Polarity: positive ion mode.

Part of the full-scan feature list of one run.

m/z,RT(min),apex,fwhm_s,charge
641.318,3.26,1.0e4,2,-
957.285,3.26,6.3e3,3,-
957.433,3.26,5.4e3,3,-
259.203,3.26,2.0e4,3,-
666.347,3.27,5.5e3,2,-
666.340,3.27,6.2e3,3,-
626.949,3.28,4.9e3,2,-
631.339,3.29,1.1e4,2,-
631.090,3.29,8.2e3,2,2
203.063,3.30,9.1e3,4,-
299.110,3.30,3.2e4,2,1
471.942,3.30,6.9e3,2,3
239.966,3.30,6.9e3,12,-
406.652,3.30,5.4e3,2,-
550.627,3.30,5.0e3,2,3
741.706,3.31,6.4e3,2,3
909.946,3.31,4.7e3,2,-
666.852,3.31,7.4e3,3,2
285.131,3.32,2.5e4,2,-
819.154,3.32,7.1e3,4,-
869.623,3.32,6.6e3,3,-
909.825,3.32,5.6e3,4,-
766.699,3.32,2.6e4,3,-
766.856,3.32,2.4e4,4,-
830.594,3.32,2.3e4,4,-
830.760,3.32,1.7e4,4,-
906.284,3.32,1.0e4,4,-
725.015,3.32,7.9e3,2,-
870.010,3.32,7.6e3,2,-
724.848,3.32,7.3e3,2,3
767.162,3.32,7.3e3,3,-
869.611,3.32,7.2e3,2,-
819.048,3.32,6.7e3,4,-
870.206,3.32,5.8e3,3,-
185.115,3.33,4.4e4,2,1
846.271,3.33,4.2e4,4,-
650.977,3.33,3.9e4,3,-
705.473,3.33,3.6e4,3,-
939.958,3.33,3.5e4,5,-
939.847,3.33,3.4e4,3,-
905.914,3.33,2.0e4,4,-
591.644,3.33,1.9e4,2,3
712.228,3.33,1.7e4,3,-
846.469,3.33,1.7e4,5,-
906.100,3.33,1.6e4,5,-
996.509,3.33,1.3e4,5,-
247.086,3.33,1.2e4,3,-
705.641,3.33,1.2e4,3,-
772.695,3.33,1.2e4,2,-
604.626,3.33,1.1e4,3,-
996.608,3.33,9.6e3,3,-
712.369,3.33,9.1e3,4,-
869.813,3.33,8.9e3,2,-
996.814,3.33,7.1e3,3,-
714.809,3.33,7.0e3,3,-
771.153,3.33,6.8e3,4,-
772.875,3.33,6.2e3,3,-
771.335,3.33,5.4e3,3,-
714.173,3.33,5.2e3,4,-
870.416,3.33,5.0e3,3,-
651.132,3.33,3.3e4,3,-
939.738,3.33,2.6e4,5,-
651.289,3.33,1.6e4,3,-
767.015,3.33,1.4e4,3,-
664.747,3.33,1.3e4,2,-
996.407,3.33,1.1e4,4,-
664.880,3.33,8.9e3,3,-
850.063,3.33,8.0e3,2,-
651.443,3.33,7.1e3,3,-
714.644,3.33,6.3e3,3,-
944.181,3.33,6.2e3,5,-
819.351,3.33,5.5e3,3,-
713.723,3.33,5.4e3,4,3
943.954,3.33,5.4e3,2,3
870.216,3.33,5.0e3,3,-
849.860,3.34,9.2e3,5,-
769.788,3.34,7.7e3,3,-
944.067,3.34,7.3e3,4,-
689.018,3.34,6.8e3,2,3
611.976,3.34,6.7e3,2,3
713.952,3.34,6.3e3,4,-
858.809,3.34,1.4e4,2,-
715.844,3.34,1.2e4,2,-
858.009,3.34,9.6e3,2,1
715.175,3.34,7.7e3,2,-
603.283,3.34,6.6e3,2,3
722.002,3.34,5.0e3,2,-
846.670,3.34,5.0e3,5,-
866.201,3.34,4.9e3,2,-
779.702,3.34,4.8e3,3,-
858.410,3.35,2.1e4,2,-
858.207,3.35,2.0e4,2,-
715.509,3.35,2.0e4,2,-
858.614,3.35,1.9e4,2,-
715.345,3.35,1.7e4,2,3
865.995,3.35,6.0e3,2,-
721.834,3.35,5.5e3,2,-
758.567,3.35,5.3e3,12,-
240.150,3.35,1.7e4,3,-
832.798,3.35,7.0e3,2,-
737.887,3.35,6.3e3,2,-
848.368,3.35,5.9e3,4,-
516.545,3.35,4.8e3,2,-
693.998,3.35,4.8e3,2,-
940.070,3.36,3.2e4,6,-
536.280,3.36,2.1e4,2,2
738.388,3.36,1.1e4,2,-
738.137,3.36,1.0e4,2,2
940.516,3.36,7.4e3,4,-
832.595,3.36,7.1e3,3,-
725.320,3.36,6.4e3,2,-
832.996,3.36,6.0e3,2,-
724.653,3.36,5.7e3,1,-
940.183,3.36,2.7e4,5,-
940.406,3.36,1.2e4,5,-
279.092,3.36,8.4e3,77,-
942.395,3.37,2.5e4,2,2
940.295,3.37,1.6e4,5,-
641.246,3.37,1.5e4,2,3
628.599,3.37,6.1e3,2,3
562.634,3.37,5.7e3,2,3
481.441,3.37,5.5e3,2,2
887.944,3.37,7.9e3,2,-
481.191,3.37,6.3e3,2,2
998.626,3.38,1.9e4,5,-
694.410,3.38,5.5e3,2,2
991.625,3.39,6.5e3,3,-
664.615,3.39,5.2e3,4,-
922.618,3.39,5.3e3,3,-
991.373,3.40,2.0e4,3,-
231.907,3.40,5.2e3,5,-
236.999,3.40,4.9e3,70,-
932.942,3.41,1.9e4,3,-
933.062,3.41,1.9e4,4,-
881.393,3.41,7.8e3,3,-
922.505,3.41,6.1e3,3,-
933.239,3.41,1.1e4,5,-
991.501,3.42,1.4e4,4,-
511.325,3.42,6.2e3,2,2
388.193,3.42,2.3e4,2,2
203.063,3.43,1.1e4,3,-
805.984,3.43,6.5e3,2,-
805.388,3.44,2.1e4,2,-
805.588,3.44,1.7e4,2,-
533.341,3.45,6.3e3,2,2
545.643,3.46,5.5e3,2,3
615.700,3.46,4.8e3,3,-
835.305,3.47,9.0e3,3,-
474.355,3.47,7.9e3,2,1
904.842,3.47,5.0e3,3,-
775.426,3.47,2.7e4,3,-
834.999,3.47,2.3e4,3,-
723.802,3.47,2.0e4,4,-
775.571,3.47,1.8e4,3,-
573.279,3.47,1.7e4,2,2
835.153,3.47,1.5e4,3,-
904.496,3.47,1.3e4,3,-
775.712,3.47,1.1e4,3,-
592.252,3.47,1.0e4,2,2
904.662,3.47,9.9e3,2,-
555.353,3.47,7.1e3,2,2
584.268,3.47,6.0e3,2,2
724.689,3.47,5.2e3,3,3
775.858,3.47,5.1e3,3,-
869.825,3.47,4.9e3,1,-
395.168,3.48,9.7e3,3,3
229.139,3.48,7.3e3,2,-
304.247,3.48,7.0e3,2,-
986.629,3.48,5.6e3,2,-
682.692,3.48,4.8e3,2,3
577.367,3.50,8.4e3,2,2
760.587,3.50,5.8e3,2,-
331.211,3.50,8.5e3,4,-
239.966,3.51,7.1e3,15,-
232.927,3.51,6.8e3,121,-
298.045,3.52,5.1e4,2,-
198.941,3.52,1.6e4,1,-
188.920,3.52,1.3e4,1,-
280.100,3.52,9.5e3,2,-
151.034,3.52,8.4e3,8,-
101.949,3.52,8.3e3,9,-
763.429,3.53,5.0e3,2,2
171.148,3.54,4.2e4,2,1
712.047,3.55,2.3e4,2,3
621.391,3.55,7.0e3,2,2
678.573,3.56,2.4e4,2,-
678.771,3.56,2.1e4,2,-
848.214,3.56,1.8e4,2,-
847.964,3.56,1.8e4,2,2
678.372,3.56,1.1e4,2,1
847.714,3.56,1.0e4,2,-
679.174,3.56,8.7e3,3,-
686.360,3.56,6.3e3,2,-
816.600,3.56,6.2e3,2,-
816.798,3.56,5.8e3,2,-
816.401,3.56,5.2e3,2,-
678.974,3.56,1.4e4,2,-
648.764,3.56,9.3e3,2,2
686.159,3.56,6.3e3,2,-
779.402,3.57,2.6e4,2,3
594.292,3.57,8.7e3,2,2
792.049,3.57,5.9e3,2,3
643.405,3.58,6.8e3,2,2
640.979,3.59,7.4e3,2,3
717.858,3.60,1.3e4,3,2
736.836,3.60,8.6e3,2,2
970.422,3.60,8.2e3,2,2
665.418,3.60,6.3e3,2,2
660.270,3.60,5.4e3,2,-
613.346,3.60,3.9e4,2,2
725.846,3.60,1.7e4,2,2
733.827,3.60,1.3e4,2,2
489.555,3.60,1.3e4,2,3
471.582,3.60,1.1e4,2,3
563.807,3.60,5.2e3,2,2
998.496,3.61,1.2e4,3,-
998.296,3.61,8.6e3,3,-
272.933,3.61,7.2e3,9,-
998.099,3.61,6.7e3,2,-
832.418,3.61,6.6e3,2,-
831.920,3.61,6.4e3,2,3
633.844,3.61,5.2e3,2,2
607.551,3.61,7.9e3,2,2
998.702,3.61,6.9e3,3,-
607.300,3.61,5.9e3,2,2
622.055,3.61,5.4e3,3,-
236.168,3.61,5.0e3,5,-
149.059,3.62,1.2e4,3,-
832.084,3.62,9.2e3,2,2
118.065,3.62,8.5e3,95,-
621.806,3.62,6.8e3,3,2
687.431,3.62,6.2e3,2,2
430.331,3.62,3.4e4,2,1
861.426,3.63,2.5e4,2,3
656.060,3.63,1.4e4,2,2
524.854,3.63,7.7e3,2,-
371.265,3.63,5.6e3,22,-
647.325,3.63,1.7e4,2,-
525.052,3.63,1.2e4,3,-
655.808,3.63,1.1e4,2,2
525.249,3.63,9.0e3,3,-
736.401,3.64,4.8e3,2,2
709.445,3.64,6.2e3,2,-
456.187,3.64,5.0e3,2,-
331.204,3.65,9.8e3,2,-
731.462,3.66,6.3e3,2,2
493.650,3.66,6.0e3,2,3
703.573,3.67,9.0e3,21,1
737.402,3.68,2.0e4,2,-
884.680,3.68,1.7e4,2,-
884.480,3.68,1.6e4,3,-
884.881,3.68,1.5e4,2,-
737.235,3.68,1.3e4,2,3
184.003,3.68,1.1e4,127,-
737.738,3.68,1.1e4,2,-
885.083,3.68,9.7e3,3,-
508.324,3.68,7.2e3,2,3
753.464,3.68,6.2e3,2,-
509.976,3.68,5.9e3,2,3
884.277,3.68,5.8e3,2,-
165.046,3.68,6.7e3,86,-
885.283,3.68,5.8e3,2,-
711.395,3.68,5.3e3,2,2
736.704,3.69,6.2e3,2,-
562.516,3.69,4.8e3,2,2
523.000,3.69,8.0e3,3,3
524.650,3.69,6.7e3,2,3
272.936,3.70,6.9e3,3,-
775.988,3.70,4.7e3,1,-
537.677,3.72,8.4e3,2,3
539.327,3.72,7.5e3,2,-
141.000,3.73,6.8e3,32,-
142.976,3.73,2.9e4,103,-
552.353,3.73,9.3e3,2,3
272.933,3.73,7.4e3,20,-
554.004,3.73,7.0e3,2,3
239.966,3.73,6.4e3,3,-
130.967,3.74,1.9e4,125,-
337.227,3.74,6.0e3,2,-
567.028,3.75,9.7e3,2,3
568.680,3.75,6.4e3,2,3
124.086,3.75,4.9e3,62,-
581.702,3.76,9.4e3,3,3
156.040,3.76,7.5e3,38,-
583.358,3.76,6.7e3,2,3
761.585,3.77,2.4e4,3,1
768.237,3.77,1.4e4,2,-
921.683,3.77,1.1e4,3,-
768.071,3.77,1.1e4,3,3
768.569,3.77,9.4e3,3,-
773.161,3.77,8.4e3,2,-
773.409,3.77,6.6e3,3,-
772.911,3.77,4.9e3,3,2
767.899,3.77,4.8e3,3,-
765.408,3.77,4.7e3,3,3
761.744,3.78,4.7e4,3,3
913.890,3.78,4.4e4,3,1
762.251,3.78,3.6e4,3,-
342.264,3.78,3.6e4,2,1
914.495,3.78,3.5e4,3,-
914.694,3.78,1.9e4,3,-
913.691,3.78,1.7e4,2,-
921.881,3.78,1.1e4,3,-
596.377,3.78,8.4e3,2,3
921.480,3.78,8.0e3,2,-
658.637,3.78,6.1e3,2,-
922.087,3.78,6.0e3,3,-
598.030,3.78,5.7e3,2,3
918.687,3.78,5.6e3,2,-
658.775,3.78,5.3e3,2,-
853.455,3.78,5.1e3,3,-
385.147,3.79,2.7e4,2,1
197.173,3.79,1.1e4,220,-
611.055,3.79,7.2e3,2,3
239.966,3.79,6.5e3,12,-
81.521,3.80,1.1e4,98,-
398.762,3.81,7.5e3,24,2
625.732,3.81,6.6e3,2,3
784.577,3.82,5.3e3,2,-
676.796,3.83,1.2e4,2,2
844.252,3.83,8.6e3,2,-
844.454,3.83,7.9e3,3,-
657.823,3.83,7.8e3,2,-
844.046,3.83,6.9e3,2,-
640.404,3.83,5.4e3,2,3
844.648,3.83,4.9e3,2,-
758.568,3.84,2.3e4,24,1
655.083,3.84,5.3e3,2,-
975.105,3.84,4.7e3,1,-
785.046,3.85,6.1e3,2,3
361.201,3.85,5.9e3,2,-
950.794,3.86,5.3e3,4,-
950.483,3.86,7.1e3,3,-
950.637,3.86,6.8e3,4,-
817.426,3.88,7.4e3,3,-
540.096,3.88,5.6e3,1,-
784.583,3.89,7.3e3,20,-
822.445,3.90,5.8e3,3,2
552.340,3.90,5.4e3,2,-
552.091,3.90,4.9e3,2,-
822.612,3.90,5.4e3,2,-
782.564,3.91,1.1e4,17,-
562.109,3.91,6.2e3,2,-
781.557,3.91,5.5e3,15,-
561.858,3.91,5.2e3,2,2
563.096,3.91,5.2e3,2,2
255.942,3.91,8.7e3,4,-
414.337,3.91,4.8e3,2,-
573.116,3.92,8.1e3,2,-
574.352,3.92,7.1e3,2,-
574.103,3.92,6.8e3,2,2
428.316,3.92,4.9e3,1,-
780.550,3.93,9.2e3,23,-
585.110,3.93,7.3e3,2,2
584.124,3.93,1.0e4,2,-
585.360,3.93,8.8e3,2,-
583.869,3.93,8.0e3,2,2
399.769,3.94,7.1e3,26,-
772.478,3.94,5.8e3,2,-
760.582,3.94,2.6e4,19,-
760.371,3.94,1.2e4,3,-
596.368,3.94,9.6e3,2,-
594.877,3.94,8.9e3,2,2
596.114,3.94,8.0e3,2,2
900.583,3.94,5.0e3,3,-
606.134,3.95,1.6e4,2,-
607.372,3.95,1.2e4,2,-
605.883,3.95,1.1e4,2,2
607.122,3.95,1.1e4,2,2
802.165,3.95,6.4e3,2,-
608.619,3.95,5.6e3,1,-
736.393,3.95,5.4e3,3,-
786.413,3.95,4.8e3,2,-
617.142,3.96,1.7e4,2,-
618.381,3.96,1.5e4,2,-
618.129,3.96,1.2e4,2,2
616.888,3.96,1.2e4,2,2
617.641,3.96,5.5e3,1,-
721.342,3.97,2.1e4,2,-
627.895,3.97,1.6e4,2,2
628.652,3.97,7.2e3,1,-
783.569,3.97,5.4e3,15,-
797.111,3.97,2.5e4,3,1
757.300,3.97,2.3e4,3,-
628.148,3.97,2.0e4,2,-
629.137,3.97,1.5e4,2,2
841.505,3.97,1.3e4,3,-
831.188,3.97,7.3e3,2,3
630.377,3.97,7.1e3,2,2
623.889,3.97,6.5e3,1,-
506.913,3.97,5.2e3,1,-
946.689,3.97,5.0e3,3,-
703.578,3.97,5.0e3,1,-
858.704,3.97,4.8e3,2,-
639.153,3.98,2.4e4,2,-
640.394,3.98,2.0e4,2,-
841.337,3.98,2.0e4,4,-
638.904,3.98,1.8e4,2,2
890.831,3.98,1.7e4,2,-
640.143,3.98,1.7e4,2,2
